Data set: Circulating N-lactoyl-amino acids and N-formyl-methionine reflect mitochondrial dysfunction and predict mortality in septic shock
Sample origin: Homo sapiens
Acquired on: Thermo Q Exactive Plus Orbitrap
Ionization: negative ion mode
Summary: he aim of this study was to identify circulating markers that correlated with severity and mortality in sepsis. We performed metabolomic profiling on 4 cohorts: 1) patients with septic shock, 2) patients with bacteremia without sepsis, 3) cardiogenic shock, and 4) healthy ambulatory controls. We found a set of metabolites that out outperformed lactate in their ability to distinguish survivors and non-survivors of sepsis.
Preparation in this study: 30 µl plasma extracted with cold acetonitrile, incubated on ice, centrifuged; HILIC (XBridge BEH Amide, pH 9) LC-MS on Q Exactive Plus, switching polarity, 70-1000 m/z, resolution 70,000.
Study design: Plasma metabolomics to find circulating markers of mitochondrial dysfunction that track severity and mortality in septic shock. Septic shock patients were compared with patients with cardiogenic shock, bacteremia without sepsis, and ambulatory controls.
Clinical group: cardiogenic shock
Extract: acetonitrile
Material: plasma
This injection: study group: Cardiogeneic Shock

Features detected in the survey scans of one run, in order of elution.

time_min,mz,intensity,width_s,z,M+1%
2.62,167.021,1.3e5,14,-,-
2.62,129.046,8.7e4,11,-,-
2.62,173.082,8.6e4,12,-,-
2.62,105.046,6.1e4,11,-,-
2.62,112.004,5.6e4,14,-,-
2.62,124.022,5.0e4,13,-,-
2.62,213.078,4.1e4,95,-,-
2.62,178.959,3.1e4,16,-,-
2.64,699.123,8.5e5,11,1,32
2.64,149.028,7.2e5,12,1,7
2.64,918.043,1.4e5,26,-,-
2.64,289.617,1.0e5,10,-,-
2.64,180.034,8.2e4,8,-,-
2.64,161.056,6.9e4,13,-,-
2.64,246.090,6.5e4,13,-,-
2.64,116.063,6.3e4,13,-,-
2.64,311.169,5.0e4,10,-,-
2.64,655.133,4.7e4,11,-,-
2.64,265.145,4.3e4,13,-,-
2.64,253.108,3.7e4,6,-,-
2.64,99.926,3.2e4,6,-,-
2.64,77.015,2.5e4,14,-,-
2.66,116.928,8.5e5,8,-,-
2.66,118.059,4.9e5,5,-,-
2.66,105.019,1.1e5,7,-,-
2.66,199.007,7.3e4,14,-,-
2.66,491.194,4.4e4,6,-,-
2.66,186.934,3.9e4,10,-,-
2.66,175.025,3.1e4,11,-,-
2.66,473.145,2.9e4,22,-,-
2.66,137.987,2.8e4,8,-,-
2.66,121.033,2.6e4,16,-,-
2.66,378.567,2.6e4,14,-,-
2.68,213.017,4.6e5,10,-,-
2.68,215.014,1.6e5,12,-,-
2.68,98.967,1.1e5,10,-,-
2.68,92.025,1.1e5,74,-,-
2.68,281.070,1.0e5,10,-,-
2.68,221.034,5.3e4,8,-,-
2.68,225.077,3.8e4,5,-,-
